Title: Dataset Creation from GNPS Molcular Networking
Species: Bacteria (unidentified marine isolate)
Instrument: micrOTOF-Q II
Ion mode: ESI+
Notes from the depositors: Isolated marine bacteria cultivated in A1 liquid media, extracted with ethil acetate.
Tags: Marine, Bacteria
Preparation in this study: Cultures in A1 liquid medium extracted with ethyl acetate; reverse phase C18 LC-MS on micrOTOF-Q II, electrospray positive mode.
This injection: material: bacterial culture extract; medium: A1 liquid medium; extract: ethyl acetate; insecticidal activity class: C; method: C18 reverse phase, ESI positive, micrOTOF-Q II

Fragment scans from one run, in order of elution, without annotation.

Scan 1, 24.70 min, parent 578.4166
95.0815	999
109.1005	897
133.0830	832
265.1614	370
275.2719	300
277.2151	512
293.2791	303
309.1915	598
337.3069	714
353.2170	643
371.2231	301
397.2443	420
447.2520	599
547.3313	292
559.3829	832
560.3876	752
561.3781	295
576.4138	531

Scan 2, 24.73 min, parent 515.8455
91.0513	447
103.0486	999
107.1031	560
119.0833	812
121.0649	634
126.1064	430
133.0925	658
261.1499	796
291.2251	975
304.7018	430
367.3404	471
393.3947	455
465.3022	585
481.1501	455
497.3690	698
499.2679	471
500.3128	747
513.3430	666

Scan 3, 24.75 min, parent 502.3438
91.0489	80
103.0496	82
105.0660	138
107.0778	85
119.0540	82
121.0624	410
132.0867	73
133.0866	424
271.1588	88
273.2164	145
291.2302	999
291.3362	83
292.2333	123
317.2451	109
335.2599	173
397.2447	65
499.3985	92
500.3919	194

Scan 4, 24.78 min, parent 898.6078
101.0876	640
107.0859	937
316.1128	624
320.1111	718
361.7297	905
397.1474	546
401.1543	593
455.2620	562
458.2054	624
564.8250	624
575.5726	749
582.3848	578
592.3984	609
602.7825	562
603.4061	999
779.2833	640
804.2767	687
882.5921	890

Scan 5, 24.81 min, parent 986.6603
93.0690	22
104.0711	22
121.0583	20
133.0914	67
160.1015	20
289.2502	33
291.2294	174
292.2359	32
343.2685	25
357.1269	25
453.3139	20
585.3103	27
664.2595	20
966.5684	22
969.6517	62
970.6363	90
971.6090	32
986.6611	999

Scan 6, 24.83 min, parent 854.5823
133.1069	72
134.0847	103
291.2223	184
292.2366	143
343.1292	123
367.2093	83
385.1673	72
393.2509	72
397.0253	71
425.3410	105
485.3286	75
503.2956	87
523.3017	80
590.1832	83
721.2728	79
838.5743	552
839.5539	243
854.5711	999

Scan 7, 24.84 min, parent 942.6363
115.0723	399
119.1004	266
129.0684	255
133.0988	250
290.2572	260
291.2358	919
292.2366	819
324.3306	691
331.2907	244
337.1505	244
385.1586	260
401.1898	292
426.7258	255
585.3990	250
926.5931	696
927.6009	999
928.5767	271
942.6267	531

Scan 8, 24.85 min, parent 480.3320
91.0530	160
103.0479	255
104.0586	131
105.0759	169
119.0814	188
121.0638	854
131.0796	146
133.0857	477
165.0877	118
273.2179	287
291.2313	999
292.2352	274
309.1950	199
317.2505	118
335.2581	225
341.1948	125
343.1345	134
459.2846	205

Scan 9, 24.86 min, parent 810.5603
89.0576	28
109.0603	27
117.1077	50
291.2265	138
292.2301	37
316.1176	35
335.2509	33
353.2245	73
356.1494	32
397.2356	44
423.3175	38
456.3117	28
496.8147	29
793.5385	195
794.5355	217
795.5344	144
795.7272	28
810.5596	999

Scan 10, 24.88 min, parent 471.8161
93.0669	559
105.0789	293
107.0903	346
121.0739	286
277.2051	466
288.2622	353
291.2329	699
293.2144	433
299.2565	999
348.2260	300
355.2691	533
373.2106	306
407.2815	326
438.3148	286
453.3314	440
454.2863	333
456.3666	426
469.4154	340

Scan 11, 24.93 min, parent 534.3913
89.0518	162
95.0818	999
109.1093	524
133.0835	436
275.2737	292
309.1980	348
335.2924	167
337.3065	324
353.2235	513
371.2264	258
381.3363	235
384.2299	237
397.2454	342
415.2410	212
459.2723	449
503.3119	412
515.3470	350
519.3212	162

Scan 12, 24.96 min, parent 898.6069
121.0620	207
133.0836	490
289.0786	259
291.2314	269
292.2310	547
310.1808	226
339.7130	236
343.1212	221
480.3398	297
486.2938	259
576.2952	212
645.3659	240
718.4878	231
766.5571	288
794.5470	226
882.5774	726
883.5957	999
884.5850	707
